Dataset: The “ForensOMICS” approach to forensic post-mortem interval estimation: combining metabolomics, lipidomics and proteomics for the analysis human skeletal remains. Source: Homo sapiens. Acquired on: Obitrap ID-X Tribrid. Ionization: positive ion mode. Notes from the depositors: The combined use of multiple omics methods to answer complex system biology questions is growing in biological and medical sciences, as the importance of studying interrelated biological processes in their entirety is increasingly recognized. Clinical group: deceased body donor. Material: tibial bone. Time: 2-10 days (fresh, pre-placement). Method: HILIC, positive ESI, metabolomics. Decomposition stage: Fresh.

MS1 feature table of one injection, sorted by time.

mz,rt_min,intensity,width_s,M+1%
393.2093,2.96,6.4e4,8,-
343.1603,2.97,3.2e5,4,-
907.5597,2.97,2.9e5,7,98
365.1425,2.97,2.8e5,4,-
286.1386,2.97,2.4e5,4,-
254.1125,2.97,1.8e5,6,-
362.2527,2.97,1.7e5,5,-
183.0756,2.97,1.7e5,6,-
612.0541,2.97,1.7e5,6,-
191.0919,2.97,1.6e5,4,-
308.1206,2.97,1.5e5,4,-
324.1520,2.97,1.4e5,4,-
160.0961,2.97,1.2e5,5,-
242.1741,2.97,1.1e5,6,-
384.2352,2.97,9.7e4,4,-
302.1699,2.97,9.1e4,6,-
143.1173,2.97,7.8e4,6,-
252.0946,2.97,7.7e4,3,-
227.1857,2.97,7.7e4,5,-
469.3594,2.97,7.5e4,11,-
326.2314,2.97,7.2e4,5,-
113.0704,2.97,6.8e4,4,-
388.2184,2.97,6.0e4,3,-
154.0856,2.97,5.8e4,4,-
239.0996,2.98,8.2e4,10,-
326.1698,2.98,7.6e4,6,-
348.1521,2.98,6.9e4,6,-
286.1750,2.99,2.5e5,6,-
641.0708,2.99,2.1e5,7,-
399.1865,2.99,1.3e5,4,-
421.1686,2.99,1.1e5,4,-
296.1341,2.99,8.5e4,4,-
320.1593,2.99,6.6e4,5,-
494.2578,2.99,5.8e4,5,-
640.4020,3.00,3.1e5,8,104
308.1570,3.00,1.8e5,6,-
951.5863,3.00,1.3e5,7,109
474.2329,3.00,9.7e4,4,-
510.3171,3.00,8.7e4,5,-
454.2287,3.00,7.1e4,6,-
267.1305,3.01,2.4e5,5,-
929.5725,3.01,2.0e5,6,90
264.1310,3.01,1.7e5,4,-
371.2394,3.01,1.2e5,3,-
472.2751,3.01,1.2e5,5,-
324.1154,3.01,7.1e4,4,-
335.1677,3.02,3.3e5,4,-
134.0707,3.02,3.2e5,3,-
655.0775,3.02,2.9e5,6,88
214.1178,3.02,2.3e5,3,-
299.1702,3.02,2.0e5,4,-
143.0809,3.02,1.9e5,2,-
505.2732,3.02,1.8e5,3,-
116.0701,3.02,1.4e5,5,-
349.1835,3.02,1.3e5,5,-
384.2235,3.02,1.3e5,8,-
973.5989,3.02,1.2e5,5,79
554.0571,3.02,1.1e5,7,-
374.2377,3.02,1.1e5,5,-
129.0653,3.02,1.0e5,3,-
335.1314,3.02,1.0e5,17,-
641.4056,3.02,9.6e4,7,-
373.2074,3.02,8.5e4,3,-
858.5992,3.02,8.0e4,7,-
995.6113,3.02,7.8e4,3,93
272.1230,3.02,7.6e4,4,-
163.1223,3.02,7.6e4,3,-
462.2898,3.02,7.0e4,3,-
239.1380,3.02,6.6e4,6,-
270.1074,3.02,6.0e4,18,-
389.1792,3.02,5.9e4,9,-
166.0968,3.02,3.3e5,4,-
666.4311,3.02,2.8e5,4,32
669.7529,3.02,1.8e5,6,125
321.1530,3.02,1.2e5,5,-
304.1280,3.02,1.2e5,4,-
406.2052,3.02,1.1e5,6,-
379.1942,3.02,1.0e5,4,-
343.1367,3.02,1.0e5,5,-
684.4277,3.02,9.7e4,9,98
418.2639,3.02,8.6e4,6,-
363.1631,3.02,7.8e4,7,-
357.2235,3.02,7.5e4,3,-
230.2105,3.02,7.4e4,3,-
244.1282,3.03,6.6e4,6,-
339.1269,3.04,6.3e4,3,-
266.1105,3.04,5.8e4,9,-
420.2209,3.05,3.0e5,5,-
243.1693,3.05,1.7e5,4,-
703.5728,3.05,1.4e5,6,67
340.1646,3.05,1.2e5,5,-
323.1314,3.05,1.1e5,7,-
301.1494,3.05,8.2e4,6,-
699.1039,3.05,8.0e4,6,-
131.1173,3.05,7.7e4,3,-
320.1206,3.05,7.5e4,3,-
138.0656,3.05,7.4e4,6,-
685.4312,3.05,6.8e4,3,-
310.1749,3.05,6.7e4,6,-
227.1017,3.05,5.7e4,11,-
